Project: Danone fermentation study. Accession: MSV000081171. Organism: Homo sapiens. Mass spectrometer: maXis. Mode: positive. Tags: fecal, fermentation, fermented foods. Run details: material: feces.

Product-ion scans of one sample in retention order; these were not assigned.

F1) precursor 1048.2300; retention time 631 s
# m/z RelativeIntensity
1048.231 100
1046.705 86
1045.233 16
1044.722 12
1045.741 11
1046.246 9
1044.220 7
87.043 6
1023.703 4

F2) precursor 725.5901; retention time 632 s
# m/z RelativeIntensity
725.594 100
685.441 74
686.440 35
687.445 16
706.149 13
704.485 12
685.366 11
723.514 10
87.044 10
685.297 9
706.496 7
706.803 6
721.604 6
705.794 5
233.178 5
516.336 5
723.609 5
337.112 5
663.453 5
723.208 5
387.230 4
401.231 4

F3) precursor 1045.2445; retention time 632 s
# m/z RelativeIntensity
1045.249 100
87.046 65
1024.206 41
969.674 37
1023.709 31
795.553 29
117.089 27
203.128 24
233.173 24
200.123 20
737.496 20
229.145 20
1041.759 20
707.444 17
970.722 17
621.423 17
175.130 16
561.357 16
679.468 16
759.515 15
1024.690 15
447.310 14

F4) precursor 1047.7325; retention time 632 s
# m/z RelativeIntensity
1047.722 100
1045.743 16
1045.249 11
1044.223 11
87.044 6
1044.733 6
1024.199 4
737.508 3
563.379 3
1044.598 3
101.098 3
1023.700 2
175.138 2
117.095 2
621.428 2
1017.686 2
679.464 2
911.623 2
145.085 2
81.034 2
873.122 2
1011.831 2

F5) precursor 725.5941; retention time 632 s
# m/z RelativeIntensity
725.591 100
685.438 80
686.440 31
706.150 22
706.485 14
723.553 9
723.494 8
706.828 7
722.509 7
705.789 6
687.444 6
705.475 6
99.082 5
722.634 5
87.045 5
723.165 4
200.121 4
685.273 4
101.070 4
722.591 4
655.868 3
704.472 3

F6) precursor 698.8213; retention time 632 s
# m/z RelativeIntensity
87.046 100
186.126 81
117.089 71
696.476 67
563.382 56
695.973 52
175.134 50
244.162 50
389.251 50
305.875 49
81.032 49
215.143 47
696.992 47
694.990 44
496.337 41
267.180 37
99.081 35
695.585 34
560.512 34
505.339 33
525.342 33
447.293 30

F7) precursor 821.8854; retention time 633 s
# m/z RelativeIntensity
821.891 100
820.237 42
819.898 25
802.887 22
87.044 17
803.553 16
803.219 15
802.537 13
803.920 11
818.243 11
371.244 9
685.436 8
387.233 8
661.459 8
820.156 8
373.210 7
764.541 7
284.881 7
175.138 7
293.179 7
322.222 7
530.901 6

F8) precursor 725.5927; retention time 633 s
# m/z RelativeIntensity
725.592 100
685.438 63
686.442 31
706.146 21
706.481 18
706.838 7
723.557 7
722.511 7
722.621 6
707.159 6
687.444 5
705.794 5
215.146 4
705.462 4
685.258 4
722.464 3
723.500 3
723.742 3
723.450 3
713.987 3
723.637 3
445.285 3

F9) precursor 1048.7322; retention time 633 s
# m/z RelativeIntensity
1048.732 100
1046.703 60
1047.207 60
1045.763 21
1045.235 21
1044.727 11
1046.237 10
1024.718 6
87.044 6
1024.212 5
853.587 5
1044.230 5
1023.696 4
621.424 4
81.032 4
117.089 4
679.456 4
795.546 3
505.343 3
1025.705 3

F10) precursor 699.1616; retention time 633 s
# m/z RelativeIntensity
247.827 100
696.994 71
244.167 68
302.206 64
554.363 58
563.369 54
248.164 52
331.220 50
621.418 50
157.102 46
99.077 45
267.174 44
117.092 44
371.237 44
525.331 44
273.179 42
313.198 42
467.310 42
696.489 42
429.286 41
203.132 40
583.388 40

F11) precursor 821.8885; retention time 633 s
# m/z RelativeIntensity
821.888 100
820.234 18
818.918 11
803.220 11
818.591 10
819.901 9
819.262 8
87.046 6
819.599 6
818.248 6
175.134 6
417.248 6
685.438 6
685.478 5
706.481 5
203.130 5
817.676 5
367.148 5
626.927 5
803.561 5
807.569 5
261.174 5

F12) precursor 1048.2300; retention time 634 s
# m/z RelativeIntensity
1048.226 100
1046.707 38
1045.746 18
1045.239 17
1046.251 14
1044.724 10
1044.222 7
87.045 4
117.090 3
175.133 3
621.417 3
203.124 3
1024.212 3
564.383 2
737.487 2
233.177 2
317.878 2
1025.205 2
793.524 2

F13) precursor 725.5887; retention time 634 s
# m/z RelativeIntensity
725.590 100
685.436 70
686.435 21
706.478 13
706.159 10
87.043 9
687.431 7
723.596 7
706.824 6
722.510 6
722.621 5
723.997 5
686.367 5
337.099 5
724.037 5
705.464 4
723.832 3
284.280 3
287.179 3
707.150 3
99.079 3
283.260 3

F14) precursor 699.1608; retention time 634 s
# m/z RelativeIntensity
117.090 100
247.829 89
621.430 73
101.095 69
409.764 69
267.177 57
175.134 45
695.489 45
429.284 42
554.869 42
99.081 41
244.158 40
219.063 39
380.250 39
87.042 38
293.185 38
525.350 38
387.233 38
559.481 36
137.105 36
313.206 35
696.460 35

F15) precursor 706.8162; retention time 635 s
# m/z RelativeIntensity
706.817 100
365.134 14
704.491 13
705.163 10
704.831 8
366.141 5
305.874 4
699.163 4
267.179 4
447.295 4
117.089 4
389.251 4
215.144 4
186.125 3
621.418 3
99.079 3
679.457 3
704.143 3
286.858 3
175.129 3
233.176 3
525.353 3

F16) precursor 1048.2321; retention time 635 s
# m/z RelativeIntensity
1048.229 100
1046.703 27
1045.750 15
1045.245 12
1044.725 7
1046.236 4
795.540 3
1044.214 3
853.586 2
1024.186 2
447.285 2
969.682 2
911.634 2
118.094 2
1045.124 2
505.332 2
854.576 2
679.463 2
603.393 2
621.412 2
564.375 1
591.363 1

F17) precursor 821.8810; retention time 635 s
# m/z RelativeIntensity
821.885 100
820.222 41
819.900 29
803.559 20
803.218 18
818.583 12
87.045 12
200.123 11
818.924 10
765.518 9
706.810 8
758.584 8
803.788 8
802.873 8
685.434 8
800.078 6
102.999 6
334.878 6
514.994 6
650.430 6
686.449 6
99.079 6

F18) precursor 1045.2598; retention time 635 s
# m/z RelativeIntensity
1045.247 100
795.532 42
117.093 33
737.515 25
1042.794 22
1024.186 21
87.045 20
621.423 20
99.078 18
853.591 18
1023.723 17
177.125 16
679.485 16
803.896 16
256.169 15
738.491 15
1028.723 14
1040.021 13
1043.242 13
389.256 12
115.080 12
976.102 12

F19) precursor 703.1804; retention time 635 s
# m/z RelativeIntensity
365.134 100
679.463 98
699.976 69
699.481 62
233.175 61
186.124 59
247.829 52
325.218 49
447.292 48
87.043 48
448.293 46
680.459 46
273.187 45
698.821 44
157.123 43
438.284 43
505.341 43
175.132 42
380.247 41
467.811 40
244.167 40
331.209 40

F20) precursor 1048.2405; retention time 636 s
# m/z RelativeIntensity
1048.229 100
1046.702 25
1045.249 17
1045.749 14
1046.253 10
1044.721 6
1044.228 5
117.089 3
795.546 2
505.340 2
87.043 2
621.419 2
1045.169 2
854.579 2
737.487 2
1023.683 2
258.174 2
738.507 1
911.637 1
1025.693 1
796.508 1
1046.019 1

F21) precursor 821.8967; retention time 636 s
# m/z RelativeIntensity
820.234 100
87.044 57
803.223 38
818.579 23
819.892 17
818.918 16
802.896 16
803.915 16
803.546 14
706.488 12
706.151 11
81.031 11
258.160 10
447.311 9
507.870 9
812.239 9
563.344 8
744.753 8
817.805 8
818.082 8

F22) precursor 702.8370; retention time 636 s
# m/z RelativeIntensity
87.044 100
699.472 90
679.455 83
389.253 79
365.134 77
621.419 77
409.267 71
186.124 67
505.338 67
380.250 66
467.301 66
563.376 61
175.131 58
447.293 57
525.353 57
267.174 54
325.216 52
699.969 49
233.171 48
117.092 45
700.472 45
526.360 44

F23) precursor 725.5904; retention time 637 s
# m/z RelativeIntensity
725.589 100
685.440 52
686.439 26
706.476 13
706.144 11
723.162 7
723.521 7
723.833 6
87.044 6
687.451 5
723.990 5
722.511 5
200.121 4
663.470 3
664.463 3
203.131 3
707.143 3
117.092 3
706.832 3
705.807 3
707.500 2
525.365 2

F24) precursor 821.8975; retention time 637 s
# m/z RelativeIntensity
821.887 100
820.233 47
803.223 31
819.893 31
802.895 23
819.116 11
655.946 10
803.563 9
689.596 9
820.022 8
475.288 8
706.820 8
257.165 7
269.149 7
226.118 7
283.265 7
820.360 7
588.894 7
782.903 7
343.164 7
747.471 6
414.757 6

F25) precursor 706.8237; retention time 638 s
# m/z RelativeIntensity
706.823 100
365.138 19
704.506 11
704.836 6
679.466 6
215.148 5
505.343 5
705.168 5
409.276 5
366.141 4
81.030 4
117.091 3
267.178 3
273.183 3
389.251 3
247.831 3
87.044 3
447.294 3
699.490 3
563.378 3
467.304 3
438.296 3

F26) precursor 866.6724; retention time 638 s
# m/z RelativeIntensity
866.675 100
864.599 21
863.561 17
99.080 7
559.533 7
684.343 7
817.580 6
862.614 6
549.420 6
585.199 6
733.593 6
669.336 5
707.158 5
686.614 5
848.403 5
447.306 5
568.820 5
736.180 5
87.041 4
842.280 4
863.115 4
864.786 4

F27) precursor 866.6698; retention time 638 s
# m/z RelativeIntensity
866.675 100
863.569 30
864.579 22
803.221 7
863.722 6
87.041 6
808.113 6
706.151 5
773.854 5
807.092 5
117.097 5
865.107 5
337.107 4
434.958 4
815.705 4
864.687 4
862.275 4
802.857 4
286.073 4
526.933 4
184.896 4
191.131 4

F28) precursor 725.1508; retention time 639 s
# m/z RelativeIntensity
725.150 100
685.433 62
87.044 26
686.449 20
706.489 20
723.170 16
723.501 10
284.268 9
283.262 9
706.160 6
704.970 6
687.439 6
722.509 5
640.415 5
710.156 5
721.630 5
331.241 4
306.191 4
197.115 4
723.574 4
332.404 4

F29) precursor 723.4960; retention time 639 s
# m/z RelativeIntensity
685.435 100
723.499 78
686.440 42
87.044 33
283.260 28
720.638 26
721.520 18
200.122 15
721.644 14
284.264 13
719.586 11
663.447 10
588.529 10
229.141 10
157.122 9
685.342 9
401.232 9
363.912 8
687.439 8
101.096 8
719.501 7

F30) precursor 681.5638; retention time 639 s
# m/z RelativeIntensity
365.137 100
681.564 65
337.106 48
366.138 21
338.103 14
678.420 8
679.458 7
679.411 6
293.208 5
663.465 5
367.138 5
664.465 4

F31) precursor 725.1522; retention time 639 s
# m/z RelativeIntensity
725.153 100
685.432 60
723.491 23
686.438 22
706.482 16
87.043 10
706.159 10
723.163 9
687.445 8
117.090 8
722.519 7
200.121 6
81.031 6
706.822 6
258.165 5
663.447 5
99.081 5
401.231 4
721.458 4
233.173 4
295.848 4
709.824 4

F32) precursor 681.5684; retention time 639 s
# m/z RelativeIntensity
365.136 100
681.559 84
337.106 48
366.138 25
338.109 16
678.411 8
679.426 7
663.454 7
367.144 5
365.057 5
313.202 4

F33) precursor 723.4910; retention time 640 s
# m/z RelativeIntensity
685.434 100
87.043 72
283.263 42
721.508 36
719.601 34
723.490 29
686.435 28
720.633 25
175.133 14
721.467 14
706.145 12
258.170 11
145.083 11
720.522 11
200.117 10
721.654 10
337.106 9
284.264 8
706.811 8
526.359 8
498.864 8
721.610 8

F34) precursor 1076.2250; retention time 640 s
# m/z RelativeIntensity
1076.228 100
1073.750 19
1073.255 17
1074.243 15
87.045 10
1073.657 6
475.304 5
1053.229 5
1060.540 4
81.026 4
342.194 4
1052.767 4
1074.685 4
1055.687 4
396.986 3
1048.221 3
692.872 3
445.295 3
907.989 3
989.665 3
1012.870 3
1066.174 3

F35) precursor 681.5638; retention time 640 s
# m/z RelativeIntensity
365.135 100
681.563 93
337.104 56
678.410 25
366.143 24
663.459 15
338.106 12
679.452 9
664.462 5
679.554 5

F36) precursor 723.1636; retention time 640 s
# m/z RelativeIntensity
685.438 100
723.170 36
283.263 35
720.608 33
719.594 31
721.516 29
87.045 23
686.438 19
203.128 15
117.091 13
255.162 10
447.297 10
417.240 10
316.206 9
287.196 9
145.086 8
686.488 8
316.719 8

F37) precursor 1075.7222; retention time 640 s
# m/z RelativeIntensity
1075.729 100
1073.243 15
1073.744 10
1053.215 10
87.045 8
1054.235 6
327.218 6
1047.738 5
676.469 4
603.384 4
403.270 4
474.995 4
727.965 4
145.074 4
81.032 4
880.108 4
1053.730 4
1068.366 4
907.020 3
1012.077 3
422.258 3
567.896 3

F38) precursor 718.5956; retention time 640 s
# m/z RelativeIntensity
718.596 100
283.266 25
87.044 23
99.082 13
716.568 11
284.263 11
145.085 10
117.090 10
716.499 9
648.565 9
287.700 8
716.143 8
417.243 7
81.032 7
271.192 7
715.500 7
638.739 6
716.839 6
479.401 6
583.395 6
281.239 6
312.960 6

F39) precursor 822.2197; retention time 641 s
# m/z RelativeIntensity
822.222 100
820.564 57
820.239 40
819.883 24
87.042 19
175.128 10
818.595 8
255.149 8
803.559 7
283.265 6
818.928 6
819.635 6
583.470 6
816.216 6
815.030 6
200.125 5
802.875 5
818.652 5
565.759 5
228.142 5
408.262 5
437.949 5

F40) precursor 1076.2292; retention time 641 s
# m/z RelativeIntensity
1076.229 100
1073.738 15
1074.258 15
1073.254 12
87.043 10
1053.741 6
1047.752 5
998.668 5
1054.200 4
1054.737 3
1048.213 3
1047.714 3
203.134 3
1040.930 3
1073.656 3
429.251 3
1053.216 3
998.014 3
101.097 3
200.115 2
486.312 2
983.075 2

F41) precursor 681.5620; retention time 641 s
# m/z RelativeIntensity
681.564 100
365.138 97
337.103 43
366.142 31
678.420 12
367.145 11
495.267 11
338.114 11
679.442 9
551.335 8
679.542 7
664.472 5
284.267 5
607.417 5
663.446 5
496.340 4
633.377 4
157.122 4

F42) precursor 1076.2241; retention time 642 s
# m/z RelativeIntensity
1076.225 100
1073.739 20
1073.244 19
1074.253 11
87.045 5
1047.728 4
1052.729 3
1053.705 2
1053.208 2
1048.244 2
99.081 2
371.247 2
1073.667 2
1055.254 2
240.171 2
910.623 2
1071.051 2
1025.686 2
1046.698 2
1048.208 2
1069.594 2
1073.056 2

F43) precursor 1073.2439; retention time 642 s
# m/z RelativeIntensity
1073.242 100
87.045 84
1053.213 33
1070.765 33
200.125 33
1053.722 27
1052.711 24
1070.827 19
1055.700 19
371.245 18
603.182 18
989.190 17
909.556 17
1069.885 17
591.377 16
824.552 16
175.132 15
690.457 15
288.689 14
950.728 14
1024.187 14
99.082 14

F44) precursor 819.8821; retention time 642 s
# m/z RelativeIntensity
819.890 100
816.565 92
87.043 63
816.050 51
818.247 51
806.545 40
117.090 27
815.565 25
818.068 21
337.109 21
81.032 19
815.530 19
417.252 18
475.288 17
816.659 17
283.266 16
815.646 16
505.316 16
786.031 16
741.862 15
817.190 15
215.153 15

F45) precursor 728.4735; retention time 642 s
# m/z RelativeIntensity
725.148 100
725.485 93
725.591 68
725.826 55
726.593 47
724.815 41
685.435 37
726.161 36
686.433 16
726.497 14
728.484 12
706.826 8
87.043 7
726.831 7
233.176 5
726.046 5
706.143 4

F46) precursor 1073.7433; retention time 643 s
# m/z RelativeIntensity
1073.751 100
1053.225 26
319.209 16
1070.770 14
1069.869 14
1071.281 14
1070.232 14
1071.780 14
387.247 12
765.500 12
134.091 10
1054.267 10
1060.807 10
1070.815 10
1011.060 10
203.130 9
485.303 9
331.238 9
389.261 9
739.611 9
1053.740 9
679.364 9

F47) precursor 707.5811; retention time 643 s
# m/z RelativeIntensity
365.137 100
707.581 59
705.461 35
705.801 26
704.490 20
704.833 19
704.980 19
438.280 15
366.140 13
186.122 13
157.105 12
467.318 12
389.255 11
679.454 11
337.108 11
248.167 10
175.139 10
706.045 9
81.030 8
466.307 8
467.812 8
622.421 8

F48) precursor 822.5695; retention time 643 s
# m/z RelativeIntensity
822.561 100
820.566 50
820.231 35
820.906 26
87.043 24
819.904 24
802.883 18
821.064 15
819.620 12
803.209 11
803.546 9
819.557 8
203.130 8
117.093 8
680.436 8
820.462 8
685.440 7
591.360 7
99.078 7
496.852 6
372.264 6
802.490 6

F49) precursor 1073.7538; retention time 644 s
# m/z RelativeIntensity
1073.758 100
87.044 24
1071.272 13
1053.218 12
200.122 11
1052.714 11
1053.761 9
117.090 8
383.011 7
826.915 6
389.250 6
81.031 6
951.655 6
1069.670 6
1070.770 6
796.557 5
1025.580 5
357.195 5
1055.763 5
366.153 5
387.250 5
777.445 5

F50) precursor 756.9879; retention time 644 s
# m/z RelativeIntensity
87.043 100
754.612 66
753.238 63
754.496 51
157.125 41
755.032 38
728.513 35
365.132 34
753.597 34
625.896 33
727.467 33
389.162 32
670.679 32
755.395 32
445.222 31
681.968 29
755.425 29
81.035 28
533.323 28
677.448 26
714.958 26
101.097 25

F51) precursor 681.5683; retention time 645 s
# m/z RelativeIntensity
681.564 100
365.137 96
337.105 46
366.140 17
338.107 13
678.413 11
679.411 6
495.257 5
663.449 5
679.465 4

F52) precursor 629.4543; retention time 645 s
# m/z RelativeIntensity
629.447 100
233.076 88
161.129 16
284.268 13
559.516 13
234.078 11
626.864 10
337.096 8
487.330 8
547.296 8
249.118 8
286.127 8
123.117 8
200.979 8
308.954 8
268.965 7
174.143 7
244.163 7
319.187 7
147.116 7
542.363 7
173.138 6

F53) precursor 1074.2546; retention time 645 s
# m/z RelativeIntensity
1074.254 100
87.043 52
203.131 44
200.125 38
1053.247 34
1052.708 34
1071.796 30
145.084 28
371.239 27
1053.702 27
1071.666 27
99.085 26
812.911 25
445.281 24
254.992 23
1072.282 22
399.239 22
1023.692 21
337.097 21
395.115 20
1024.207 20
1071.267 20

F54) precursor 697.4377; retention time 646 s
# m/z RelativeIntensity
629.455 100
233.076 58
697.433 57
630.451 44
695.598 35
695.475 30
694.994 27
233.169 25
695.802 25
447.295 23
81.030 22
87.043 22
415.242 22
337.101 20
467.314 20
305.866 19
694.738 17
273.182 16
630.331 16
682.926 14
559.502 14
583.889 14

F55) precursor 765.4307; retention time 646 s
# m/z RelativeIntensity
101.071 100
283.267 24
763.516 15
765.433 13
763.490 11
763.609 11
102.073 10
763.015 10
233.073 10
284.265 9
763.834 9
762.486 7
630.455 7
761.617 6
367.190 6
339.246 6
226.960 5
762.195 5
629.447 5
762.830 5
762.150 5
566.313 5

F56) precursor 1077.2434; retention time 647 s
# m/z RelativeIntensity
1075.726 100
1077.247 73
1074.261 16
1073.756 14
1074.761 14
87.044 11
1073.258 10
1052.722 9
1075.268 7
200.114 6
1053.211 6
117.091 5

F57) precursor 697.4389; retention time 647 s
# m/z RelativeIntensity
233.078 100
629.444 76
87.044 57
694.974 54
630.468 50
695.231 50
697.442 44
693.459 43
366.155 43
695.494 43
505.322 42
678.605 40
631.457 38
695.402 37
136.122 36
337.098 35
695.571 35
679.438 33
694.572 31
130.971 30
612.779 30
351.231 30

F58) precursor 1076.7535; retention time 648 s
# m/z RelativeIntensity
1076.746 100
1073.751 21
1073.268 15
1074.254 14
1074.759 9
1052.740 5
87.043 5
258.162 4
157.119 4
1073.683 3
239.162 3
679.476 3
1053.703 3
1075.067 3
1035.011 3
1072.801 3
403.228 3
1053.209 3
825.638 3
200.948 2
215.155 2
487.252 2

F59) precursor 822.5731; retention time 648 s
# m/z RelativeIntensity
822.571 100
820.579 28
820.912 18
87.045 16
820.257 13
820.216 11
802.906 11
819.907 11
819.591 9
802.525 9
283.264 8
359.215 8
803.231 8
525.891 8
806.551 8
583.067 7
564.387 7
820.674 7
487.326 7
81.032 7
819.545 6
363.907 6

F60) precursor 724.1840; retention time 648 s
# m/z RelativeIntensity
685.440 100
724.179 70
686.444 42
87.045 31
233.175 31
283.263 27
99.079 24
438.288 23
200.123 20
722.527 20
718.509 19
258.162 19
687.442 18
175.133 17
721.511 16
117.093 16
203.123 16
344.907 16
721.486 16
186.129 16
467.814 15
284.268 14
